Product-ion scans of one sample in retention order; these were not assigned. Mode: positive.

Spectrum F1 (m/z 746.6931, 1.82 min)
High (> 50 %): [122.9248, 274.8731]
Mid (10–50 %): [190.9120, 206.8861, 258.8990, 290.8469]
Low (≤ 10 %): [358.8320, 410.8489, 711.8510]

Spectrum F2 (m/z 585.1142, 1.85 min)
High (> 50 %): [387.0401, 405.0504]
Mid (10–50 %): [261.0078, 311.0240, 369.0282]
Low (≤ 10 %): [285.0086, 303.0195, 327.0217, 329.0354]

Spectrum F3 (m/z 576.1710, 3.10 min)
High (> 50 %): [426.1184, 480.1293, 496.1218, 540.1485, 558.1603, 576.1646]
Mid (10–50 %): [353.0667, 355.0827, 364.0823, 376.0811, 379.0827, 391.0801, 394.0930, 418.0933, 456.1300, 457.1136, 460.1026, 475.1232, 478.1140, 510.1398, 514.1309, 522.1395]

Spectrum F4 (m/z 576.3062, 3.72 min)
High (> 50 %): [60.0815, 188.0706, 247.1440]

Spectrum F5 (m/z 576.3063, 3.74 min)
High (> 50 %): [60.0816, 188.0706, 247.1440]
Low (≤ 10 %): [480.1288]

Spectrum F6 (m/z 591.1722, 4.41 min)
High (> 50 %): [409.0920, 421.0926, 463.1059, 475.1028]
Mid (10–50 %): [353.0640, 379.0434, 379.0823, 391.0809, 397.0537, 423.1087, 435.1131, 439.1028, 445.0962, 453.1202, 477.1200, 495.1327, 505.1124, 523.1240, 537.1397, 541.1335, 555.1535, 573.1607]

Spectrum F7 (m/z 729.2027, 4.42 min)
High (> 50 %): [441.0978, 459.1068, 513.1183, 537.1189, 543.1274, 561.1384, 573.1396, 591.1486, 615.1495]
Mid (10–50 %): [429.0979, 453.0943, 465.0965, 471.1098, 483.1091, 489.1156, 495.1081, 519.1089, 525.1204, 555.1284, 597.1386, 657.1613, 675.1703]

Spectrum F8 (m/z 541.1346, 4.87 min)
High (> 50 %): [409.0919, 463.1025]
Mid (10–50 %): [391.0814, 421.0903, 445.0919, 475.1008, 487.1054, 493.1134, 505.1125, 509.2191, 523.1236, 541.1308]
Low (≤ 10 %): [82.9153, 309.0387, 379.0815, 381.0940, 431.1131, 449.1248, 469.0883, 475.0407, 477.1139, 523.1926]

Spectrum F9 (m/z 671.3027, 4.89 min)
High (> 50 %): [671.2972]
Mid (10–50 %): [571.2224, 589.2313, 603.2487, 607.2443, 621.2603, 639.2703]
Low (≤ 10 %): [178.0868, 258.1133, 284.1282, 294.1122, 342.1372, 383.0788, 449.2811, 533.4878, 545.2242, 551.2179, 553.2171, 563.2188, 585.2407, 653.2589]

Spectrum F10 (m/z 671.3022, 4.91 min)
High (> 50 %): [671.2957]
Mid (10–50 %): [571.2207, 589.2325, 603.2483, 607.2410, 621.2548, 639.2704]
Low (≤ 10 %): [178.0857, 181.7967, 258.1135, 278.1200, 282.1139, 292.0972, 312.1208, 334.8730, 337.0161, 399.9071, 415.8627, 533.2111, 551.2141, 575.2085, 585.2405]

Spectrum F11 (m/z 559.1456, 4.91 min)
High (> 50 %): [409.0917, 463.1023]
Mid (10–50 %): [421.0902, 439.1024, 487.1025, 493.1130, 505.1128, 523.1242]
Low (≤ 10 %): [295.0598, 391.0796, 449.1251, 475.1016, 541.1316]

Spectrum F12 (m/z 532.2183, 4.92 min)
High (> 50 %): [295.0602, 349.0707, 409.0919, 427.1025, 445.1130]
Mid (10–50 %): [325.0703, 343.1364, 379.0808, 391.0812, 532.2142]
Low (≤ 10 %): [190.0865, 191.0897, 342.1341, 363.0871, 478.1223, 496.1292, 500.1895]

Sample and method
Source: Erythrina herbacea
Acquired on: Orbitrap Fusion
Setting: botanical garden, adult live plants
Data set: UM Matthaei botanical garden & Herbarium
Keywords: Plant peptides
